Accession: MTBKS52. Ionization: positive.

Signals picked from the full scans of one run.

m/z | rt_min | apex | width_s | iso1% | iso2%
331.070 | 5.29 | 1.3e2 | 5 | - | -
493.081 | 5.29 | 4.6e3 | 2 | - | -
985.177 | 5.29 | 2.2e3 | 3 | 47 | 17
495.110 | 5.29 | 6.8e2 | 4 | - | -
492.097 | 5.29 | 1.4e2 | 4 | - | -
331.065 | 5.29 | 1.4e2 | 6 | - | -
1038.082 | 5.30 | 1.3e2 | 4 | 63 | -
463.094 | 5.33 | 4.9e2 | 4 | 25 | -
214.176 | 5.33 | 2.2e2 | 3 | 18 | -
719.170 | 5.45 | 1.2e2 | 4 | 41 | -
659.146 | 5.46 | 1.9e2 | 3 | 42 | -
491.084 | 5.46 | 8.2e1 | 4 | - | -
744.158 | 5.49 | 1.2e2 | 3 | - | -
831.168 | 5.51 | 6.3e2 | 4 | 44 | -
745.140 | 5.51 | 1.6e2 | 5 | 42 | 15
331.065 | 5.51 | 1.3e2 | 4 | - | -
493.101 | 5.52 | 9.8e2 | 4 | 29 | -
689.155 | 5.54 | 1.2e3 | 4 | 36 | 10
158.962 | 5.56 | 1.1e2 | 39 | - | -
659.149 | 5.64 | 3.3e2 | 4 | 37 | -
719.162 | 5.64 | 1.9e2 | 4 | - | -
801.160 | 5.67 | 7.7e2 | 3 | 47 | 19
567.131 | 5.69 | 1.8e2 | 4 | 25 | -
689.156 | 5.72 | 1.4e3 | 4 | 34 | 10
771.151 | 5.74 | 1.4e2 | 4 | 42 | -
411.016 | 5.78 | 4.0e2 | 4 | 21 | -
579.094 | 5.80 | 2.0e2 | 4 | 27 | -
699.140 | 6.05 | 2.6e2 | 4 | - | -
659.148 | 6.07 | 2.2e2 | 4 | 43 | -
689.156 | 6.12 | 3.5e2 | 6 | 36 | -
689.159 | 6.29 | 1.5e2 | 4 | - | -
669.129 | 6.34 | 8.1e1 | 3 | - | -
729.147 | 6.46 | 9.2e1 | 3 | 35 | 20
158.963 | 6.82 | 1.2e2 | 79 | - | -
497.114 | 7.02 | 1.5e2 | 5 | - | -
332.069 | 7.07 | 3.2e2 | 5 | - | -
714.015 | 7.07 | 9.3e1 | 5 | 37 | -
331.061 | 7.08 | 1.2e3 | 6 | - | -
527.120 | 7.12 | 5.5e2 | 6 | 28 | 8
149.134 | 7.15 | 1.1e2 | 6 | - | -
383.134 | 7.15 | 1.4e2 | 6 | - | -
195.134 | 7.16 | 3.2e2 | 6 | - | -
364.117 | 7.16 | 2.2e2 | 7 | - | -
715.325 | 7.16 | 1.2e2 | 4 | - | -
275.185 | 7.17 | 9.8e2 | 4 | - | -
710.315 | 7.17 | 8.1e2 | 5 | - | -
351.195 | 7.17 | 7.6e2 | 6 | - | -
293.197 | 7.17 | 7.0e2 | 6 | 26 | -
711.321 | 7.17 | 6.4e2 | 5 | 35 | 48
681.366 | 7.17 | 1.7e2 | 5 | - | -
679.390 | 7.17 | 1.4e2 | 5 | 41 | -
266.052 | 7.17 | 9.5e1 | 6 | - | -
276.195 | 7.18 | 2.7e2 | 5 | - | -
505.321 | 7.18 | 1.1e2 | 4 | - | -
257.185 | 7.18 | 8.2e1 | 6 | - | -
385.133 | 7.19 | 8.3e1 | 6 | - | -
497.115 | 7.20 | 1.5e2 | 6 | 30 | -
527.120 | 7.31 | 3.5e2 | 6 | 33 | -
158.962 | 7.48 | 1.2e2 | 41 | - | -
366.132 | 7.59 | 1.1e2 | 6 | - | -
387.148 | 7.59 | 9.2e1 | 7 | - | -
354.220 | 7.59 | 1.7e2 | 6 | - | -
719.346 | 7.60 | 1.3e2 | 5 | - | -
213.145 | 7.60 | 1.2e2 | 5 | - | -
507.337 | 7.60 | 1.1e2 | 6 | 36 | -
714.347 | 7.61 | 7.9e2 | 6 | - | -
353.211 | 7.61 | 7.0e2 | 6 | - | -
715.351 | 7.61 | 6.1e2 | 5 | 34 | 51
277.205 | 7.61 | 4.7e2 | 6 | 24 | -
195.134 | 7.61 | 4.0e2 | 7 | 22 | -
685.396 | 7.61 | 1.7e2 | 5 | 42 | -
149.133 | 7.61 | 1.6e2 | 7 | 12 | -
385.150 | 7.61 | 1.3e2 | 7 | 25 | -
307.078 | 7.61 | 1.3e2 | 6 | - | -
295.214 | 7.62 | 6.6e2 | 6 | 22 | -
683.418 | 7.62 | 1.6e2 | 6 | 32 | -
266.054 | 7.62 | 1.1e2 | 7 | - | -
177.126 | 7.62 | 8.2e1 | 6 | - | -
599.280 | 7.64 | 8.8e1 | 3 | 33 | -
598.276 | 7.65 | 1.0e2 | 4 | - | -
269.075 | 7.68 | 1.2e2 | 7 | - | -
161.130 | 7.70 | 3.9e2 | 7 | - | -
482.203 | 7.70 | 3.6e2 | 5 | - | -
483.207 | 7.70 | 2.1e2 | 5 | 27 | -
179.139 | 7.71 | 4.9e2 | 6 | - | -
197.150 | 7.71 | 1.6e2 | 7 | - | -
238.059 | 7.71 | 1.4e2 | 7 | 11 | -
453.254 | 7.71 | 9.8e1 | 4 | 31 | -
180.145 | 7.71 | 8.6e1 | 7 | - | -
271.073 | 7.72 | 1.0e2 | 4 | - | -
567.280 | 7.95 | 1.4e2 | 5 | - | -
549.269 | 7.96 | 3.2e2 | 8 | 34 | -
638.192 | 7.97 | 8.6e1 | 6 | 66 | -
567.275 | 7.98 | 1.6e2 | 7 | - | -
158.962 | 8.17 | 1.2e2 | 160 | - | -
111.024 | 8.81 | 9.8e1 | 6 | - | -
432.214 | 9.12 | 2.8e2 | 10 | 28 | -
404.186 | 9.12 | 2.3e2 | 6 | 34 | -
418.201 | 9.12 | 1.7e2 | 9 | - | -
790.317 | 9.12 | 1.2e2 | 7 | - | -
387.155 | 9.13 | 1.3e3 | 8 | 34 | -
409.140 | 9.13 | 3.1e2 | 8 | 25 | -
795.268 | 9.13 | 1.6e2 | 5 | 38 | -
121.068 | 9.13 | 1.2e2 | 7 | - | -
105.074 | 9.14 | 1.7e2 | 7 | 10 | -
474.222 | 9.14 | 1.5e2 | 6 | - | -
267.114 | 9.14 | 1.0e2 | 7 | - | -
466.195 | 9.14 | 8.9e1 | 5 | - | -
111.022 | 9.22 | 1.1e2 | 76 | - | -
183.077 | 9.88 | 8.0e1 | 4 | - | -
460.243 | 10.09 | 8.4e1 | 8 | - | -
415.187 | 10.10 | 8.7e1 | 7 | - | -
318.289 | 10.14 | 9.5e1 | 5 | - | -
695.355 | 10.28 | 9.7e1 | 4 | - | -
497.280 | 10.32 | 2.0e2 | 7 | 34 | -
367.132 | 10.33 | 1.1e2 | 5 | 43 | -
659.314 | 10.33 | 2.0e2 | 4 | 37 | -
730.234 | 10.33 | 1.5e2 | 8 | 63 | 24
367.126 | 10.33 | 1.1e2 | 6 | - | -
335.243 | 10.33 | 1.0e2 | 8 | - | -
699.304 | 10.34 | 5.0e2 | 7 | 41 | 19
694.353 | 10.34 | 2.6e2 | 8 | 39 | -
730.222 | 10.34 | 1.5e2 | 4 | 64 | -
261.214 | 10.34 | 9.3e1 | 8 | 25 | -
353.251 | 10.35 | 4.6e2 | 8 | 28 | -
261.210 | 10.35 | 1.1e2 | 6 | - | -
520.248 | 10.45 | 1.1e2 | 3 | - | -
476.249 | 10.46 | 2.1e2 | 6 | 27 | 7
520.243 | 10.51 | 1.6e2 | 4 | - | -
518.289 | 10.52 | 6.8e2 | 8 | 32 | -
706.280 | 10.55 | 1.5e2 | 8 | - | -
730.231 | 10.57 | 3.9e2 | 8 | 55 | -
705.782 | 10.58 | 1.6e2 | 8 | 50 | -
677.316 | 10.58 | 8.9e1 | 4 | - | -
354.255 | 10.60 | 3.4e2 | 8 | 17 | -
704.275 | 10.60 | 1.6e2 | 8 | 65 | -
367.129 | 10.60 | 1.3e2 | 9 | 43 | -
705.280 | 10.61 | 2.3e2 | 8 | - | -
708.355 | 10.61 | 1.3e2 | 4 | - | -
677.325 | 10.61 | 1.1e2 | 6 | - | -
722.383 | 10.61 | 8.9e1 | 8 | - | -
702.296 | 10.61 | 8.9e1 | 8 | - | -
699.303 | 10.62 | 1.6e3 | 9 | 36 | 15
353.247 | 10.62 | 1.2e3 | 9 | - | -
694.348 | 10.62 | 7.8e2 | 8 | 39 | 12
261.212 | 10.62 | 2.8e2 | 8 | - | -
335.243 | 10.62 | 2.0e2 | 7 | 27 | -
1375.599 | 10.62 | 1.6e2 | 8 | 80 | 40
515.290 | 10.62 | 1.5e2 | 8 | - | -
659.317 | 10.62 | 1.2e2 | 8 | - | -
1043.431 | 10.62 | 8.4e1 | 6 | 108 | -
732.235 | 10.62 | 8.3e1 | 8 | 67 | -
497.281 | 10.63 | 1.6e2 | 8 | 35 | -
1152.547 | 10.63 | 1.3e2 | 3 | 49 | 19
476.246 | 10.70 | 7.9e2 | 9 | 27 | -
518.288 | 10.75 | 1.5e3 | 9 | 33 | -
520.239 | 10.82 | 1.5e2 | 3 | - | -
520.233 | 10.85 | 1.7e2 | 4 | 38 | 8
277.204 | 11.00 | 5.1e2 | 9 | 24 | 4
577.237 | 11.02 | 1.2e2 | 6 | - | -
333.228 | 11.16 | 2.6e2 | 10 | 29 | -
478.263 | 11.19 | 6.1e2 | 10 | - | -
520.303 | 11.22 | 1.6e3 | 10 | 31 | 7
479.264 | 11.26 | 1.7e2 | 10 | - | -
353.252 | 11.31 | 2.7e2 | 10 | 26 | -
497.278 | 11.31 | 8.2e1 | 9 | - | -
522.258 | 11.32 | 3.1e2 | 4 | - | -
579.243 | 11.32 | 2.5e2 | 10 | 31 | 15
497.284 | 11.38 | 8.8e1 | 6 | - | -
537.269 | 11.41 | 2.8e2 | 10 | 29 | -
701.318 | 11.42 | 1.4e2 | 10 | 40 | -
478.257 | 11.43 | 2.2e3 | 10 | 31 | 7
460.255 | 11.45 | 9.0e1 | 11 | - | -
452.216 | 11.48 | 1.0e2 | 11 | - | -
520.297 | 11.48 | 3.8e3 | 11 | - | -
542.287 | 11.48 | 2.0e2 | 6 | - | -
984.473 | 11.48 | 8.3e1 | 9 | 41 | -
469.207 | 11.49 | 2.2e2 | 11 | - | -
507.237 | 11.49 | 8.1e1 | 11 | - | -
997.540 | 11.49 | 7.9e1 | 7 | 75 | -
487.216 | 11.50 | 4.1e2 | 11 | 30 | 17
333.228 | 11.50 | 2.3e2 | 11 | 25 | -
527.207 | 11.50 | 1.2e2 | 11 | - | -
521.305 | 11.52 | 1.5e3 | 10 | 24 | -
335.243 | 11.52 | 3.1e2 | 12 | 27 | -
1056.543 | 11.53 | 2.0e2 | 5 | 63 | -
992.528 | 11.53 | 1.2e2 | 4 | 76 | 23
1051.522 | 11.56 | 2.7e2 | 7 | 61 | 26
543.260 | 11.56 | 8.6e1 | 5 | - | -
497.281 | 11.57 | 9.0e1 | 10 | 37 | -
542.274 | 11.58 | 1.4e2 | 3 | - | -
353.250 | 11.59 | 7.2e2 | 10 | - | -
537.267 | 11.60 | 6.2e2 | 11 | - | -
354.258 | 11.60 | 2.0e2 | 11 | - | -
579.245 | 11.61 | 2.8e2 | 11 | 37 | -
532.312 | 11.61 | 2.0e2 | 8 | 37 | -
546.322 | 11.61 | 1.3e2 | 4 | - | -
560.340 | 11.61 | 1.2e2 | 9 | - | -
539.264 | 11.61 | 8.5e1 | 8 | - | -
546.330 | 11.62 | 1.2e2 | 5 | - | -
261.213 | 11.63 | 1.6e2 | 10 | - | -
597.259 | 11.70 | 8.1e1 | 6 | - | -
337.259 | 11.71 | 1.5e2 | 11 | 33 | -
522.249 | 11.75 | 3.8e2 | 11 | - | -
279.223 | 11.75 | 1.6e2 | 11 | 23 | -
454.269 | 11.76 | 8.4e1 | 11 | - | -
523.256 | 11.81 | 1.1e2 | 6 | - | -
496.309 | 11.83 | 2.3e2 | 11 | 33 | 8
471.226 | 11.89 | 9.2e1 | 8 | 24 | -
335.244 | 11.92 | 2.3e2 | 12 | - | -
489.229 | 11.92 | 1.6e2 | 4 | - | -
433.208 | 11.95 | 8.2e1 | 7 | - | -
455.271 | 12.08 | 1.7e2 | 11 | 24 | -
454.265 | 12.11 | 5.8e2 | 11 | - | -
580.256 | 12.12 | 8.2e1 | 9 | - | -
498.315 | 12.14 | 1.2e2 | 9 | - | -
496.305 | 12.14 | 1.6e3 | 11 | - | -
597.260 | 12.16 | 8.7e1 | 7 | - | -
497.311 | 12.17 | 4.8e2 | 10 | - | -
579.255 | 12.19 | 2.4e2 | 13 | 32 | -
597.266 | 12.19 | 8.8e1 | 6 | - | -
523.317 | 12.20 | 1.0e2 | 6 | - | -
522.322 | 12.23 | 3.2e2 | 11 | - | -
498.320 | 12.23 | 9.6e1 | 5 | - | -
523.329 | 12.25 | 1.1e2 | 10 | - | -
415.205 | 12.28 | 8.7e1 | 12 | - | -
480.281 | 12.44 | 1.5e2 | 5 | 34 | -
523.326 | 12.48 | 2.7e2 | 11 | 25 | -
480.287 | 12.49 | 1.5e2 | 3 | 30 | -
522.321 | 12.52 | 8.8e2 | 11 | - | -
480.280 | 12.52 | 1.3e2 | 4 | - | -
337.260 | 12.95 | 2.3e2 | 14 | 31 | -
711.415 | 13.05 | 9.9e1 | 11 | - | -
549.382 | 13.05 | 8.8e1 | 8 | - | -
545.347 | 13.05 | 7.9e1 | 15 | - | -
531.370 | 13.06 | 2.0e2 | 11 | 35 | 7
895.429 | 13.07 | 1.4e2 | 12 | 52 | -
873.452 | 13.07 | 1.0e2 | 11 | - | -
465.192 | 13.07 | 9.3e1 | 10 | - | -
337.258 | 13.21 | 2.9e2 | 6 | - | -
417.219 | 13.23 | 1.3e2 | 17 | - | -
457.207 | 13.24 | 8.1e1 | 8 | - | -
435.225 | 13.27 | 8.4e1 | 15 | - | -
353.254 | 13.34 | 1.4e2 | 8 | - | -
539.156 | 13.47 | 8.6e1 | 10 | 33 | -
491.249 | 13.54 | 1.2e2 | 13 | - | -
509.264 | 13.54 | 8.7e1 | 5 | - | -
473.238 | 13.54 | 8.6e1 | 16 | - | -
483.248 | 13.57 | 8.2e1 | 4 | - | -
447.226 | 13.58 | 1.7e2 | 13 | - | -
311.245 | 13.59 | 5.2e2 | 16 | 24 | -
465.233 | 13.60 | 2.1e2 | 15 | 25 | -
539.159 | 13.61 | 1.0e2 | 11 | - | -
505.223 | 13.62 | 1.6e2 | 17 | - | -
417.216 | 13.63 | 1.9e2 | 7 | - | -
447.229 | 13.66 | 9.8e1 | 5 | - | -
417.219 | 13.69 | 2.0e2 | 16 | - | -
524.339 | 13.78 | 1.7e2 | 8 | 31 | -
337.264 | 14.05 | 8.0e1 | 4 | - | -
337.259 | 14.11 | 8.3e1 | 6 | - | -
352.308 | 14.11 | 1.3e2 | 7 | - | -
335.140 | 14.13 | 2.5e2 | 3 | 21 | 39
280.227 | 14.13 | 1.6e2 | 6 | 17 | -
335.136 | 14.14 | 2.3e2 | 7 | 22 | 45
279.220 | 14.15 | 6.1e2 | 6 | - | -
497.281 | 14.21 | 1.7e2 | 7 | 32 | -
742.448 | 14.21 | 1.1e2 | 7 | 52 | -
271.078 | 14.22 | 9.7e1 | 6 | - | -
739.874 | 14.22 | 1.0e2 | 6 | 88 | -
335.243 | 14.23 | 1.3e2 | 7 | 25 | -
733.394 | 14.24 | 1.4e3 | 8 | 43 | 13
728.441 | 14.24 | 2.0e2 | 8 | 52 | -
384.175 | 14.24 | 1.8e2 | 9 | 39 | -
385.171 | 14.24 | 9.6e1 | 6 | 40 | -
531.368 | 14.25 | 9.2e2 | 8 | 39 | -
711.416 | 14.25 | 5.3e2 | 7 | 42 | 16
549.380 | 14.25 | 4.1e2 | 8 | 40 | 10
756.467 | 14.25 | 1.4e2 | 8 | - | -
739.372 | 14.25 | 1.1e2 | 6 | - | -
625.284 | 14.25 | 9.5e1 | 9 | 61 | -
693.411 | 14.25 | 9.1e1 | 8 | - | -
550.380 | 14.26 | 1.5e2 | 6 | 29 | -
355.269 | 14.27 | 1.3e2 | 6 | 25 | -
263.229 | 14.28 | 2.0e2 | 7 | - | -
672.377 | 14.28 | 1.2e2 | 7 | 63 | -
383.236 | 14.28 | 9.8e1 | 4 | - | -
600.374 | 14.29 | 1.4e3 | 4 | 54 | 15
599.367 | 14.29 | 3.7e2 | 6 | - | -
337.258 | 14.29 | 1.4e2 | 7 | - | -
583.376 | 14.29 | 1.4e2 | 4 | - | -
581.356 | 14.29 | 1.1e2 | 4 | 48 | -
633.371 | 14.30 | 3.5e2 | 7 | 42 | 14
617.376 | 14.30 | 3.4e2 | 6 | 43 | 15
573.357 | 14.30 | 8.5e1 | 4 | - | -
616.369 | 14.31 | 2.0e2 | 7 | - | -
541.154 | 14.40 | 1.2e2 | 10 | - | -
506.227 | 14.44 | 1.3e2 | 13 | - | -
466.238 | 14.45 | 2.8e2 | 25 | - | -
270.087 | 14.47 | 1.9e2 | 21 | - | -
541.155 | 14.47 | 1.5e2 | 10 | 33 | 27
1021.369 | 14.47 | 8.7e1 | 11 | 58 | 66
311.245 | 14.48 | 3.2e2 | 24 | - | -
965.457 | 14.48 | 1.7e2 | 14 | - | -
540.158 | 14.49 | 1.1e2 | 17 | - | -
271.086 | 14.49 | 9.9e1 | 20 | 31 | -
465.232 | 14.49 | 9.8e2 | 25 | - | -
967.465 | 14.49 | 9.0e1 | 11 | - | -
987.435 | 14.50 | 1.0e2 | 17 | - | -
966.465 | 14.50 | 8.7e1 | 17 | - | -
447.223 | 14.51 | 1.0e3 | 24 | 25 | -
505.222 | 14.51 | 4.5e2 | 24 | - | -
539.157 | 14.51 | 2.6e2 | 25 | - | -
1021.378 | 14.51 | 1.0e2 | 6 | - | -
483.244 | 14.51 | 9.5e1 | 10 | - | -
763.403 | 14.52 | 3.0e2 | 7 | 48 | 17
467.246 | 14.52 | 1.0e2 | 7 | - | -
256.255 | 14.61 | 2.2e2 | 7 | - | -
467.249 | 14.62 | 9.5e1 | 15 | - | -
507.233 | 14.64 | 1.1e2 | 5 | - | -
637.259 | 14.66 | 4.3e2 | 4 | 32 | -
659.247 | 14.66 | 9.5e1 | 4 | - | -
731.379 | 14.68 | 6.5e2 | 7 | 42 | 14
529.355 | 14.68 | 2.6e2 | 7 | 42 | -
726.424 | 14.68 | 1.7e2 | 7 | 56 | 19
314.261 | 14.76 | 8.6e1 | 5 | - | -
282.267 | 14.86 | 2.4e2 | 5 | - | -
282.270 | 14.87 | 2.2e2 | 6 | 31 | -
507.238 | 14.93 | 2.9e2 | 26 | - | -
541.173 | 14.94 | 1.2e2 | 15 | 29 | 48
141.984 | 14.95 | 8.3e1 | 9 | - | -
337.153 | 14.98 | 2.9e2 | 5 | - | -
339.149 | 14.99 | 1.4e2 | 5 | - | -
376.300 | 14.99 | 1.1e2 | 5 | - | -
282.269 | 14.99 | 1.0e2 | 10 | 24 | -
735.411 | 15.01 | 1.3e2 | 8 | 39 | -
141.979 | 15.07 | 1.2e2 | 7 | - | -
141.985 | 15.09 | 1.2e2 | 19 | - | -
140.998 | 15.11 | 8.9e1 | 19 | - | -
184.985 | 15.14 | 1.2e2 | 50 | - | -
112.019 | 15.15 | 4.3e2 | 50 | - | -
111.020 | 15.15 | 7.9e2 | 59 | - | -
111.525 | 15.15 | 1.5e2 | 42 | - | -
112.521 | 15.17 | 1.1e2 | 37 | - | -
143.963 | 15.22 | 1.2e2 | 38 | - | -
100.513 | 15.23 | 2.2e2 | 49 | - | -
591.218 | 15.23 | 2.1e2 | 5 | 41 | -
139.991 | 15.24 | 2.1e2 | 52 | - | -
829.444 | 15.24 | 1.7e2 | 7 | 47 | 16
589.205 | 15.25 | 1.4e2 | 5 | - | -
113.020 | 15.28 | 9.3e1 | 44 | - | -
593.233 | 15.31 | 8.5e2 | 4 | 38 | 10
594.236 | 15.31 | 3.7e2 | 5 | 24 | 5
334.297 | 15.41 | 8.1e1 | 4 | - | -
143.965 | 15.46 | 9.4e1 | 6 | - | -
729.373 | 15.48 | 9.4e1 | 3 | - | -
441.292 | 15.50 | 9.3e1 | 5 | - | -
143.963 | 15.53 | 9.4e1 | 10 | - | -
141.973 | 15.56 | 1.1e2 | 7 | - | -
593.230 | 15.56 | 8.3e1 | 5 | - | -
593.237 | 15.57 | 9.9e1 | 4 | - | -
600.375 | 15.59 | 2.1e2 | 5 | 49 | -
617.381 | 15.60 | 1.6e2 | 6 | - | -
599.369 | 15.61 | 1.4e2 | 5 | - | -
552.513 | 15.63 | 8.2e1 | 19 | - | -
184.985 | 15.64 | 8.5e1 | 20 | - | -
550.496 | 15.65 | 7.9e1 | 5 | - | -
937.508 | 15.67 | 1.9e2 | 13 | 58 | -
571.361 | 15.68 | 1.3e2 | 4 | - | -
938.511 | 15.70 | 1.1e2 | 9 | - | -
566.522 | 15.72 | 8.0e1 | 6 | - | -
975.482 | 15.78 | 1.0e2 | 5 | 62 | -
580.542 | 15.78 | 8.3e1 | 21 | - | -
395.200 | 15.79 | 2.8e2 | 5 | 29 | -
397.191 | 15.79 | 1.5e2 | 5 | - | -
576.512 | 15.79 | 7.9e1 | 18 | - | -
578.526 | 15.80 | 9.3e1 | 15 | 48 | -
566.522 | 15.83 | 8.6e1 | 5 | - | -
711.416 | 15.86 | 9.6e1 | 4 | - | -
552.512 | 15.86 | 9.3e1 | 40 | - | -
550.495 | 15.87 | 8.6e1 | 11 | - | -
578.520 | 15.91 | 8.8e1 | 3 | - | -
813.449 | 15.93 | 2.2e2 | 8 | 49 | -
592.539 | 15.94 | 9.5e1 | 18 | - | -
580.545 | 15.94 | 8.8e1 | 6 | - | -
564.513 | 15.95 | 8.4e1 | 20 | - | -
566.530 | 15.96 | 9.8e1 | 20 | - | -
285.287 | 15.97 | 1.5e2 | 4 | - | -
592.533 | 15.97 | 8.2e1 | 5 | - | -
594.554 | 15.98 | 8.3e1 | 25 | - | -
599.371 | 15.99 | 1.8e2 | 4 | - | -
600.375 | 15.99 | 1.8e2 | 3 | 55 | -
617.378 | 15.99 | 1.2e2 | 5 | 64 | 14
665.347 | 16.00 | 1.2e2 | 4 | - | -
606.557 | 16.02 | 8.0e1 | 18 | - | -
311.298 | 16.02 | 9.1e2 | 5 | 18 | -
367.266 | 16.02 | 4.4e2 | 4 | 31 | -
620.575 | 16.02 | 8.4e1 | 6 | - | -
592.539 | 16.07 | 8.6e1 | 7 | - | -
590.523 | 16.07 | 8.5e1 | 27 | 54 | -
578.525 | 16.08 | 9.6e1 | 9 | - | -
